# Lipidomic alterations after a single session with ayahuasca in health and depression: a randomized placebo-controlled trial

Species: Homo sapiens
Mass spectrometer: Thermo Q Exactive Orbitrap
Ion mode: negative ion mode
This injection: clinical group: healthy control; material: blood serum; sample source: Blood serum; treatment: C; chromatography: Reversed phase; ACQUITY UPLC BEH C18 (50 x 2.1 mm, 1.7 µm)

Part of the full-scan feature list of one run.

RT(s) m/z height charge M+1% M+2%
143 310.9564 6.2e4 - - -
144 275.9712 6.9e4 - - -
144 213.1133 6.7e4 - - -
145 817.5789 7.8e4 - - -
145 408.8792 6.6e4 - - -
145 456.8430 6.3e4 - - -
145 212.9284 5.9e4 - - -
145 183.1390 5.9e4 - - -
146 165.0192 6.7e4 - - -
146 141.0113 2.7e5 - - -
146 141.0626 1.3e5 - - -
146 183.0047 6.7e4 - - -
147 285.2072 6.2e4 - - -
148 140.9735 1.2e5 - - -
151 431.8351 5.9e4 - - -
151 257.1031 6.8e4 - - -
153 125.9001 9.8e4 - - -
153 259.1551 6.9e4 - - -
154 122.0248 6.6e4 - - -
154 172.9653 9.1e4 - - -
154 283.1550 6.0e4 - - -
155 113.0245 6.5e4 - - -
155 131.0350 6.4e4 - - -
157 172.9500 7.8e4 - - -
157 287.0445 5.9e4 - - -
157 433.2080 5.9e4 - - -
157 141.0112 3.0e5 - - -
157 452.2943 6.4e4 - - -
157 573.8049 6.1e4 - - -
158 197.0204 6.1e4 - - -
159 290.8834 7.3e4 - - -
160 172.9503 7.1e4 - - -
161 140.9735 1.1e5 - - -
161 415.2335 7.3e4 - - -
162 319.0337 6.6e4 - - -
163 283.1917 5.9e4 - - -
163 153.0386 5.8e4 - - -
164 141.0614 1.4e5 - - -
165 512.8385 1.3e5 - - -
165 127.0765 6.5e4 - - -
166 205.1597 2.6e5 - - -
166 475.8531 6.3e4 - - -
166 372.8652 1.5e5 - - -
166 431.3012 1.2e5 - - -
166 300.2624 6.8e4 - - -
166 310.9565 6.0e4 - - -
167 164.0354 5.8e4 - - -
167 628.7459 5.8e4 - - -
168 430.8355 1.6e5 - - -
168 467.3121 1.6e5 - - -
168 436.8582 1.0e5 - - -
168 350.8501 8.2e4 - - -
168 215.1652 6.7e4 - - -
168 155.0083 6.6e4 - - -
169 360.8789 5.9e4 - - -
169 416.8843 5.8e4 - - -
169 494.8277 1.2e5 - - -
169 231.0873 5.8e4 - - -
170 146.9607 1.0e5 - - -
170 172.1060 6.2e4 - - -
171 410.1621 6.0e4 - - -
172 448.8460 9.7e4 - - -
172 172.9501 8.1e4 - - -
172 154.9952 6.3e4 - - -
172 345.1552 5.9e4 - - -
172 371.8681 1.9e5 - - -
172 141.0625 1.2e5 - - -
174 172.9656 9.3e4 - - -
174 508.8125 1.3e5 - - -
174 248.0800 1.1e5 - - -
176 141.0608 1.3e5 - - -
177 274.8794 8.4e4 - - -
177 271.2281 7.6e4 - - -
177 303.1449 6.0e4 - - -
177 572.8053 1.4e5 - - -
177 140.9734 1.2e5 - - -
178 470.8279 8.3e4 - - -
178 179.0713 6.9e4 - - -
179 125.9001 9.2e4 - - -
179 352.8569 6.9e4 - - -
180 141.0116 2.7e5 - - -
180 258.9163 5.8e4 - - -
180 547.8628 1.0e5 - - -
180 406.9360 8.6e4 - - -
180 401.2179 7.6e4 - - -
180 255.1238 6.9e4 - - -
180 122.0248 5.9e4 - - -
181 358.9520 7.5e4 - - -
181 280.2363 6.1e4 - - -
181 452.2940 5.8e4 - - -
183 393.9041 1.8e5 - - -
183 169.0506 5.8e4 - - -
184 426.8528 5.8e4 - - -
184 351.2205 5.8e4 - - -
185 328.9589 2.7e5 1 13 -
185 213.1135 7.4e4 - - -
185 301.1291 7.0e4 - - -
186 376.9437 8.0e4 - - -
186 136.9360 7.4e4 - - -
186 231.9433 5.9e4 - - -
186 141.0628 9.5e4 - - -
186 146.9184 6.3e4 - - -
186 230.9346 5.9e4 - - -
187 113.0245 5.8e4 - - -
188 375.2023 8.3e4 - - -
189 469.8853 2.8e5 - - -
189 118.0411 9.3e4 - - -
189 285.2073 6.4e4 - - -
189 227.0924 6.4e4 - - -
189 442.8665 1.6e5 1 33 -
189 301.1657 8.9e4 - - -
189 173.0454 7.7e4 - - -
189 339.2903 7.5e4 - - -
189 357.9746 6.7e4 - - -
189 471.8827 5.9e4 - - -
190 141.0116 2.6e5 - - -
190 146.9599 1.1e5 - - -
190 361.1868 7.8e4 - - -
190 367.8856 6.5e4 - - -
192 146.9720 1.5e5 - - -
192 167.0713 6.6e4 - - -
192 291.0075 5.9e4 - - -
193 382.0125 1.5e5 - - -
193 537.3463 1.2e5 - - -
194 203.9908 1.9e5 - - -
194 169.0170 6.4e4 - - -
194 153.0921 6.4e4 - - -
195 276.9313 1.2e5 - - -
195 216.9884 1.6e5 - - -
195 146.9598 1.4e5 - - -
195 125.9002 1.2e5 - - -
195 368.9030 7.6e4 - - -
196 216.9159 1.7e5 - - -
196 330.9470 1.7e5 - - -
196 267.2330 8.8e4 - - -
196 543.2841 8.7e4 - - -
196 189.9796 6.6e4 - - -
196 341.1964 6.5e4 - - -
197 141.0612 1.4e5 - - -
197 206.9804 8.8e4 - - -
197 338.9134 6.8e4 - - -
197 494.8993 6.2e4 - - -
198 216.9850 8.9e4 - - -
198 274.9621 8.5e4 - - -
198 550.8398 7.8e4 - - -
198 353.9295 6.2e4 - - -
198 478.9338 6.1e4 - - -
198 434.9320 1.4e5 - - -
198 251.1483 6.9e4 - - -
198 358.9517 6.6e4 - - -
199 330.8927 2.5e5 - - -
199 490.8733 9.8e4 - - -
199 519.2795 8.1e4 - - -
199 283.1552 6.3e4 - - -
199 301.0778 5.8e4 - - -
200 174.9924 3.0e5 - - -
200 385.9705 1.6e5 - - -
200 614.9843 1.5e5 - - -
200 194.9280 1.0e5 - - -
200 286.9509 9.1e4 - - -
200 444.8637 8.8e4 - - -
200 229.1441 6.4e4 - - -
200 194.9557 2.4e5 - - -
200 216.9889 1.8e5 - - -
200 376.9437 7.3e4 - - -
200 301.1295 7.1e4 - - -
200 225.1495 6.5e4 - - -
200 128.0046 6.1e4 - - -
201 467.3121 2.0e5 - - -
201 259.1552 7.7e4 - - -
202 216.9943 3.8e5 - - -
202 373.8975 2.9e5 - - -
202 389.1815 6.5e4 - - -
203 184.0102 8.4e4 - - -
203 817.5789 7.3e4 - - -
203 214.9686 6.7e4 - - -
203 113.0245 5.8e4 - - -
203 194.9817 1.2e5 - - -
203 568.9480 1.1e5 - - -
203 412.9372 1.0e5 - - -
203 255.1237 7.9e4 - - -
203 258.9162 6.0e4 - - -
204 476.9844 3.2e5 1 33 27
204 390.9138 2.7e5 - - -
204 141.0115 2.5e5 - - -
204 344.9989 2.4e5 - - -
204 176.9809 2.0e5 - - -
204 217.0171 1.8e5 - - -
204 217.0856 1.7e5 - - -
204 159.0149 1.4e5 - - -
204 468.8366 9.7e4 - - -
204 316.9123 9.4e4 - - -
204 188.0052 7.7e4 - - -
204 334.9929 6.1e4 - - -
204 223.0279 6.1e4 - - -
204 450.8809 5.8e4 - - -
205 343.0370 3.9e5 1 33 33
205 379.0037 3.3e5 - - -
205 361.0113 2.9e5 - - -
205 365.0315 2.7e5 - - -
